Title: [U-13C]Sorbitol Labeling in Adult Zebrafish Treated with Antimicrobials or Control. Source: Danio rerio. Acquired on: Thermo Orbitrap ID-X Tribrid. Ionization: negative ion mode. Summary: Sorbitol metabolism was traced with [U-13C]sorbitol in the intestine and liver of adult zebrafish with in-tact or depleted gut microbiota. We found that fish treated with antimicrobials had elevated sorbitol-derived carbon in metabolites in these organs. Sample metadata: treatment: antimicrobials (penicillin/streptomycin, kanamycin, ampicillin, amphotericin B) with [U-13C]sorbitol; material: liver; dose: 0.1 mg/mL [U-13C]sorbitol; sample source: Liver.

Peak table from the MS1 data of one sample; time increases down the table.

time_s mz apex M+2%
687 229.012 4.4e4 -
687 114.936 2.8e4 -
687 120.038 1.9e4 -
687 143.991 4.6e3 -
687 121.032 4.0e3 -
687 154.062 4.3e3 -
688 94.981 5.1e4 -
688 112.052 8.0e3 -
688 235.075 3.9e3 -
688 134.894 3.8e3 -
688 156.001 3.5e3 -
689 116.928 3.4e3 -
690 382.551 3.6e3 -
690 126.031 3.2e3 -
691 73.030 3.3e4 -
691 103.040 3.0e4 -
691 145.050 4.6e3 -
691 87.003 4.4e3 -
691 123.902 1.1e5 -
691 580.046 4.6e3 -
692 68.996 4.1e4 -
692 120.038 1.9e4 -
692 121.031 4.8e3 -
692 76.970 3.4e3 -
693 131.035 8.2e3 -
693 82.041 3.4e3 -
693 87.009 3.4e3 -
693 558.064 6.8e4 4
693 112.999 9.7e3 -
694 89.025 9.4e4 -
695 125.900 5.0e4 -
695 322.045 3.2e4 -
695 129.019 6.7e3 -
696 147.030 9.4e4 -
696 114.936 3.3e4 -
696 232.010 8.3e3 -
696 177.040 4.1e3 -
697 221.060 6.5e4 3
697 121.031 6.0e3 -
698 192.018 9.6e3 -
698 115.040 6.3e3 -
698 192.019 5.8e3 -
699 82.041 4.3e3 -
699 134.866 4.3e3 -
699 123.902 1.2e5 -
699 75.009 5.4e3 -
701 89.024 1.1e5 -
701 293.176 1.2e4 -
701 141.012 3.5e3 -
701 88.041 3.3e3 -
701 157.123 1.4e4 -
702 120.038 2.1e4 -
702 270.101 5.8e3 -
702 134.865 3.6e3 -
702 156.991 2.7e4 -
702 255.233 2.5e4 2
702 202.079 7.3e3 -
702 143.035 5.8e3 -
702 151.043 3.7e3 -
703 445.053 2.5e4 -
703 303.035 2.2e4 -
703 609.084 2.0e4 -
703 628.056 1.9e4 9
703 67.342 8.9e3 -
703 180.030 6.1e3 -
703 304.038 5.8e3 -
704 89.025 1.0e5 -
704 132.868 7.4e3 -
704 241.011 4.2e3 -
704 67.343 8.5e3 -
704 174.960 4.0e3 -
705 243.009 8.3e3 -
705 111.020 5.1e3 -
705 201.026 4.0e3 -
705 143.107 3.7e3 -
705 89.024 1.1e5 -
705 130.087 2.3e4 -
705 203.105 4.1e3 -
707 78.959 7.6e4 -
707 162.982 4.6e4 -
707 203.103 7.7e3 -
707 68.996 3.7e4 -
707 141.013 4.5e3 -
708 101.024 7.9e4 -
709 141.020 1.4e4 -
710 248.973 7.8e3 -
710 145.017 3.9e3 -
711 341.025 5.9e3 -
711 89.024 1.1e5 -
711 85.029 5.1e3 -
712 83.025 2.0e4 -
713 78.959 5.7e4 -
713 217.003 3.9e4 -
713 448.004 1.8e4 -
713 116.072 1.3e4 -
713 265.042 1.2e4 -
713 201.025 7.3e3 -
713 121.031 5.3e3 -
713 115.040 3.2e3 -
714 68.996 3.9e4 -
714 508.025 5.2e3 -
714 121.039 3.7e3 -
714 88.040 7.9e3 -
714 530.007 4.4e3 -
715 283.264 9.1e3 -
715 121.031 4.5e3 -
716 106.041 3.8e3 -
716 68.996 4.5e4 -
717 75.009 9.3e3 -
717 143.071 3.6e3 -
717 156.946 1.3e4 -
717 112.052 1.1e4 -
718 141.020 2.1e4 -
718 243.011 3.7e3 -
719 116.935 6.5e3 -
720 99.006 2.8e4 -
720 127.897 8.9e3 -
721 146.966 6.7e4 -
722 89.025 1.1e5 -
724 283.266 4.0e3 -
725 243.012 3.7e3 -
727 133.024 4.2e3 -
727 112.052 3.7e3 -
728 99.007 8.2e3 -
728 103.041 6.7e3 -
728 255.235 5.9e3 -
728 72.993 3.3e3 -
728 71.014 2.0e4 -
728 217.992 4.3e3 -
730 83.026 3.8e3 -
730 89.025 1.0e5 -
734 125.900 3.2e4 -
734 75.009 3.5e3 -
736 78.959 2.4e4 -
736 101.025 4.2e3 -
736 112.052 4.0e3 -
736 96.970 8.4e4 -
737 89.025 1.1e5 -
737 384.033 7.5e3 -
739 123.902 9.4e4 -
739 115.006 4.1e3 -
740 141.020 2.6e4 -
740 121.029 6.1e3 -
740 125.900 4.4e4 -
740 116.007 4.3e3 -
740 165.020 3.6e3 -
741 78.959 2.9e4 -
741 125.900 2.3e4 -
741 87.009 9.5e3 -
742 87.003 3.5e3 -
742 88.004 3.2e3 -
743 162.982 3.4e4 -
743 165.019 8.4e3 -
743 71.014 1.7e4 -
744 89.025 1.1e5 -
744 248.975 3.4e3 -
745 246.982 3.6e3 -
745 116.972 3.3e3 -
746 115.006 4.4e3 -
746 131.035 6.5e3 -
746 151.043 3.6e3 -
747 128.035 7.9e3 -
747 204.970 5.4e3 -
747 174.961 3.3e3 -
748 278.941 4.9e3 -
748 270.942 3.7e3 -
748 73.030 3.1e4 -
748 112.052 1.1e4 -
748 181.009 7.0e3 -
748 146.024 4.8e3 -
748 178.972 3.3e3 -
749 120.038 2.1e4 -
749 143.991 1.1e4 -
749 141.013 7.9e3 -
749 124.040 4.6e3 -
749 143.071 3.8e3 -
749 204.972 3.5e3 -
749 116.035 3.4e3 -
749 89.024 1.1e5 -
749 149.944 6.0e3 -
749 134.894 4.0e3 -
749 286.973 3.9e3 -
751 162.982 4.3e4 -
751 123.902 1.0e5 -
751 114.936 3.3e4 -
751 246.981 5.2e3 -
752 141.014 7.7e3 -
752 207.014 5.5e3 -
752 135.030 1.7e4 -
753 143.021 7.8e3 -
754 162.982 4.0e4 -
754 223.020 8.8e3 -
754 129.056 4.8e3 -
754 116.928 5.0e3 -
756 125.900 3.9e4 -
756 156.946 1.8e4 -
756 89.024 1.1e5 -
756 101.024 1.3e4 -
756 132.868 7.6e3 -
757 180.031 3.3e3 -
758 96.970 9.5e4 -
758 114.019 3.3e3 -
759 96.970 9.7e4 -
759 341.025 1.6e4 -
759 152.986 5.9e3 -
760 96.970 9.5e4 -
760 78.959 2.9e4 -
760 141.023 3.8e3 -
760 281.004 3.6e3 -
760 134.866 3.5e3 -
760 95.025 3.3e3 -
760 114.936 2.8e4 -
760 112.999 9.5e3 -
760 199.001 3.7e3 -
760 262.032 3.5e3 -
762 78.959 2.3e4 -
762 130.087 2.2e4 -
762 425.081 1.7e4 7
763 96.970 8.5e4 -
763 587.029 7.2e3 -
763 113.989 3.6e3 -
763 567.053 4.5e3 -
764 196.940 3.4e3 -
765 78.959 2.2e4 -
765 156.946 1.7e4 -
765 147.030 5.4e3 -
765 174.959 4.2e3 -
765 162.982 4.9e4 -
766 255.233 2.1e4 -
766 142.020 6.4e4 -
766 247.166 7.0e3 -
766 174.992 5.2e3 -
767 146.966 7.8e4 -
767 75.009 1.1e4 -
768 68.996 4.8e4 -
768 120.038 2.3e4 -
768 116.929 4.0e3 -
769 89.024 1.1e5 -
769 119.032 4.7e3 -
771 101.025 3.3e3 -
772 128.010 3.6e3 -
773 73.030 2.6e4 -
773 78.959 2.1e4 -
773 120.038 2.0e4 -
773 112.987 9.9e3 -
773 142.996 3.8e3 -
774 171.102 3.9e3 -
774 122.024 3.3e3 -
774 116.934 1.1e4 -
775 83.025 2.3e4 -
775 88.004 5.3e3 -
775 118.993 1.3e4 -
775 127.015 7.3e3 -
775 115.040 6.3e3 -
775 101.061 4.3e3 -
776 123.902 1.1e5 -
776 94.981 6.3e4 -
777 121.032 4.1e3 -
777 146.966 1.2e5 -
777 196.938 1.0e4 -
777 202.079 6.8e3 -
777 121.031 6.8e3 -
778 278.941 5.9e3 -
778 204.970 5.3e3 -
778 113.989 3.5e3 -
778 125.900 4.6e4 -
778 174.961 3.6e3 -
779 68.996 4.6e4 -
780 156.946 2.2e4 -
780 99.020 4.8e3 -
781 114.936 3.8e4 -
782 82.041 5.9e3 -
783 103.040 3.4e4 -
783 112.052 1.0e4 -
783 109.040 3.4e3 -
783 402.995 3.1e4 3
783 246.981 5.6e3 -
783 286.973 3.7e3 -
784 78.959 1.2e4 -
784 143.991 1.0e4 -
784 174.960 4.4e3 -
784 135.045 3.5e3 -
784 116.928 4.9e3 -
785 89.024 1.1e5 -
785 125.900 4.4e4 -
786 99.006 4.7e4 -
786 147.946 1.5e4 -
786 106.041 3.7e3 -
787 129.056 6.9e3 -
787 141.013 4.5e3 -
788 89.024 1.1e5 -
788 78.959 1.6e4 -
789 259.023 1.1e5 1
789 120.038 2.2e4 -
789 121.031 4.5e3 -
790 89.025 1.1e5 1
790 73.029 3.6e4 -
791 168.981 2.0e4 -
791 76.970 4.5e3 -
791 141.023 3.7e3 -
792 220.944 3.6e3 -
792 151.043 3.5e3 -
794 250.039 4.5e3 -
795 87.009 3.8e3 -
795 83.026 5.0e3 -
795 115.040 4.5e3 -
796 173.009 3.7e3 -
797 141.020 2.0e4 -
797 103.041 6.0e3 -
797 99.007 3.5e3 -
797 158.994 2.9e4 -
798 114.937 4.1e3 -
798 156.987 3.7e4 -
798 114.980 1.4e4 -
798 212.914 4.0e3 -
799 180.030 1.5e4 -
800 157.053 5.5e3 -
800 156.985 1.5e4 -
800 157.062 3.9e3 -
801 149.945 5.4e3 -
801 157.008 5.4e3 -
801 179.046 4.8e3 -
801 252.493 4.5e3 -
801 159.965 4.4e3 -
801 78.959 1.0e5 -
801 142.975 2.4e4 -
801 156.983 1.8e4 -
801 294.903 1.8e4 20
801 256.968 9.5e3 -
801 581.902 9.3e3 -
801 143.971 3.8e3 -
801 156.923 3.7e3 -
801 212.959 3.2e3 -
802 505.990 1.0e5 3
802 158.994 4.9e4 -
802 158.970 2.3e4 -
802 156.976 8.6e3 -
802 252.491 8.3e3 -
802 314.980 5.3e3 -
802 134.047 4.0e3 -
802 96.961 3.8e3 -
802 310.935 5.1e4 -
802 543.946 3.0e4 9
802 159.992 2.0e4 -
802 157.002 1.2e4 -
802 158.971 7.2e3 -
802 157.998 6.3e3 -
802 293.486 5.5e3 -
802 434.949 5.1e3 -
802 490.858 4.6e3 -
802 548.901 4.2e3 -
802 134.944 3.7e3 -
803 156.987 6.6e4 -
803 426.023 2.8e4 -
803 450.923 2.1e4 25
803 392.881 1.0e4 -
803 175.962 6.6e3 -
803 263.475 6.6e3 -
803 157.996 6.0e3 -
803 263.478 3.3e3 -
803 156.996 5.6e4 95
803 354.944 2.3e4 7
803 212.957 5.5e3 -
803 120.039 3.3e3 -
804 408.912 1.7e4 -
804 312.933 8.7e3 -
804 452.902 4.6e3 -
804 506.889 4.2e3 -
804 78.959 1.1e5 -
804 410.865 2.0e4 -
804 97.977 4.3e3 -
805 409.871 6.2e3 -
805 410.910 4.1e3 -
805 142.022 3.5e3 -
805 174.952 4.4e4 -
805 118.993 3.6e3 -
805 125.900 3.5e3 -
806 184.987 8.4e3 -
806 213.918 5.4e3 -
806 123.903 4.3e3 -
806 564.764 3.2e3 -
806 348.846 5.8e3 -
806 308.901 5.5e3 -
807 426.833 8.7e4 -
807 214.911 6.3e4 -
807 464.789 4.5e4 -
807 506.845 2.9e4 25
807 196.940 1.8e4 -
807 256.966 1.8e4 -
807 353.949 8.4e3 -
807 255.974 4.3e3 -
807 389.881 3.7e3 -
807 370.903 3.3e3 -
807 255.971 9.6e3 -
807 446.823 8.3e3 -
807 173.423 7.4e3 -
807 390.875 6.7e3 -
807 132.946 6.4e3 -
807 544.801 5.3e3 -
807 87.009 4.7e3 -
